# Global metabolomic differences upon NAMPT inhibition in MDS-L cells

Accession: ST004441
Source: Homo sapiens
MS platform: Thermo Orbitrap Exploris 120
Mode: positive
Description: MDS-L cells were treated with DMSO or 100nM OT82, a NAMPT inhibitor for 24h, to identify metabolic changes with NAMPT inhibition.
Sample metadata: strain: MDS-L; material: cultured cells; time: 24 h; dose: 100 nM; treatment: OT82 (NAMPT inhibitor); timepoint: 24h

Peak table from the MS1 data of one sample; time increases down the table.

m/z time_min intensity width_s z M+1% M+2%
217.998 4.21 1.5e5 15 - - -
187.960 4.21 1.1e5 5 - - -
79.021 4.21 6.7e4 8 - - -
140.041 4.21 6.0e4 5 - - -
114.961 4.21 5.7e4 9 - - -
163.940 4.21 5.3e4 2 - - -
302.916 4.21 5.2e4 1 - - -
449.814 4.21 5.2e4 2 - - -
233.470 4.21 5.0e4 3 - - -
190.004 4.21 8.5e4 18 - - -
274.901 4.21 7.1e4 8 - - -
170.961 4.21 5.2e4 2 - - -
190.979 4.21 5.2e4 2 - - -
114.092 4.21 4.7e4 6 - - -
102.553 4.21 4.6e4 7 - - -
273.949 4.21 4.2e4 3 - - -
111.985 4.21 3.7e4 3 - - -
143.963 4.21 3.3e4 2 - - -
276.897 4.22 4.7e5 23 - - -
117.935 4.22 8.7e4 11 - - -
170.469 4.22 6.9e4 5 - - -
106.022 4.22 5.2e4 4 - - -
154.486 4.22 4.9e4 3 - - -
131.023 4.22 4.0e4 4 - - -
112.976 4.22 3.7e4 2 - - -
113.035 4.22 3.2e4 1 - - -
83.038 4.22 9.8e4 1 - - -
363.790 4.22 6.1e4 7 - - -
146.961 4.22 4.0e4 4 - - -
119.029 4.23 2.0e5 6 - - -
258.886 4.23 1.2e5 14 - - -
175.977 4.23 6.8e4 19 - - -
119.536 4.23 6.7e4 2 - - -
345.894 4.23 5.2e4 4 - - -
98.500 4.23 4.4e4 2 - - -
156.994 4.23 3.0e4 5 - - -
91.028 4.23 1.3e5 5 - - -
110.008 4.23 6.8e4 3 - - -
118.029 4.23 5.9e4 4 - - -
326.937 4.23 3.8e4 3 - - -
381.800 4.23 3.7e4 2 - - -
148.472 4.23 3.3e4 3 - - -
98.526 4.23 3.2e4 2 - - -
98.524 4.23 3.1e4 2 - - -
98.016 4.24 1.5e5 3 - - -
251.929 4.24 3.7e4 6 - - -
303.904 4.24 3.3e4 2 - - -
128.971 4.24 8.7e4 5 - - -
106.520 4.24 5.9e4 9 - - -
289.889 4.24 5.0e4 4 - - -
130.979 4.24 4.0e4 6 - - -
103.956 4.24 5.8e4 5 - - -
331.916 4.24 4.8e4 3 - - -
173.978 4.24 4.8e4 12 - - -
271.894 4.24 4.0e4 2 - - -
79.997 4.24 3.0e4 1 - - -
290.913 4.25 5.6e4 3 - - -
124.978 4.25 3.8e4 5 - - -
162.967 4.25 4.4e4 3 - - -
110.060 4.25 4.3e4 5 - - -
313.929 4.25 3.7e4 5 - - -
91.028 4.26 1.3e5 1 - - -
69.495 4.26 4.8e4 3 - - -
87.506 4.26 4.8e4 4 - - -
286.892 4.26 4.1e4 5 - - -
186.076 4.26 3.3e4 2 - - -
253.216 4.26 3.2e4 2 - - -
203.081 4.26 2.2e5 18 - - -
238.928 4.26 7.5e4 18 - - -
163.046 4.26 3.4e4 3 - - -
101.012 4.27 1.1e5 4 - - -
133.975 4.27 1.0e5 5 - - -
78.999 4.27 9.3e4 3 - - -
102.533 4.27 3.1e4 3 - - -
208.944 4.27 7.6e4 7 - - -
210.933 4.27 7.2e4 11 - - -
117.028 4.27 6.5e4 3 - - -
119.517 4.27 5.4e4 2 - - -
196.997 4.27 5.0e4 11 - - -
131.967 4.27 3.8e4 4 - - -
163.491 4.27 3.7e4 3 - - -
135.081 4.27 3.1e4 2 - - -
391.285 4.28 3.8e4 3 - - -
100.033 4.28 3.7e4 4 - - -
223.064 4.28 3.4e4 3 - - -
111.985 4.28 3.4e4 2 - - -
100.014 4.28 2.1e5 3 1 13 -
217.003 4.28 9.9e4 11 - - -
194.982 4.28 5.8e4 6 - - -
100.513 4.28 5.6e4 4 - - -
190.979 4.28 3.9e4 4 - - -
198.001 4.28 3.7e4 3 - - -
408.788 4.28 3.7e4 2 - - -
160.960 4.28 3.1e4 6 - - -
70.013 4.29 2.1e5 16 - - -
96.961 4.29 1.2e5 3 - - -
154.486 4.29 5.1e4 3 - - -
113.071 4.29 4.1e4 9 - - -
318.792 4.29 3.4e4 2 - - -
225.987 4.29 3.3e4 3 - - -
